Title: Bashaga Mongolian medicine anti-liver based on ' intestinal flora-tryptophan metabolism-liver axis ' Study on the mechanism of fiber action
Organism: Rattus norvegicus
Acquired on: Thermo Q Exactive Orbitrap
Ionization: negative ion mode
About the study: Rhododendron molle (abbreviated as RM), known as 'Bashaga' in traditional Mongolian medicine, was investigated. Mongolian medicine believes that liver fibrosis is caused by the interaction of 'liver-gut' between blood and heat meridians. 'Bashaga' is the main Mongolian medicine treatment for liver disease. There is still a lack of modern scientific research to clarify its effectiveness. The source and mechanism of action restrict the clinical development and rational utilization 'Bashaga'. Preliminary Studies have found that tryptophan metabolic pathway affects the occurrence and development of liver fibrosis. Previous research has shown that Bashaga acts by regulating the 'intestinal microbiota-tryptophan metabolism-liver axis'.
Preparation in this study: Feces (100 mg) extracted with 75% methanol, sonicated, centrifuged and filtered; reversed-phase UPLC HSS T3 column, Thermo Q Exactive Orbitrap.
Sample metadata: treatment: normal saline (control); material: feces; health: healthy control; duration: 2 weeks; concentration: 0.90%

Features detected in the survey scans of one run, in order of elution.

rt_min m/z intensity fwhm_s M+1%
1.90 463.990 2.3e4 10 -
1.90 227.894 1.9e4 21 -
1.90 388.801 1.9e4 13 -
1.90 189.931 1.6e4 13 -
1.94 483.136 3.6e5 12 22
1.94 146.045 1.4e5 19 -
1.94 231.882 1.3e5 26 -
1.94 157.862 1.3e5 47 -
1.94 262.858 6.8e4 49 -
1.94 197.902 6.3e4 43 -
1.94 258.902 6.3e4 23 -
1.94 217.854 5.7e4 45 -
1.94 233.880 4.9e4 23 -
1.94 180.899 4.9e4 45 -
1.94 341.837 3.2e4 23 -
1.94 355.910 3.0e4 11 -
1.94 153.899 3.0e4 23 -
1.94 173.863 2.7e4 17 -
1.94 250.846 2.6e4 19 -
1.94 332.925 2.5e4 8 -
1.94 251.822 2.5e4 23 -
1.94 126.018 2.4e4 21 -
1.94 184.914 2.4e4 23 -
1.94 256.893 2.1e4 17 -
1.94 225.827 1.9e4 21 -
1.94 279.849 1.6e4 15 -
1.94 147.939 1.4e4 10 -
1.97 262.002 1.9e5 15 -
1.97 217.083 1.5e5 13 -
1.97 235.844 4.4e4 43 -
1.97 215.996 4.0e4 10 -
1.97 314.969 3.8e4 26 -
1.97 116.932 3.7e4 41 -
1.97 142.875 3.5e4 23 -
1.97 245.971 3.2e4 12 -
1.97 229.046 3.1e4 21 -
1.97 371.975 3.0e4 19 -
1.97 316.779 2.6e4 41 -
1.97 162.933 2.3e4 41 -
1.97 181.917 2.3e4 21 -
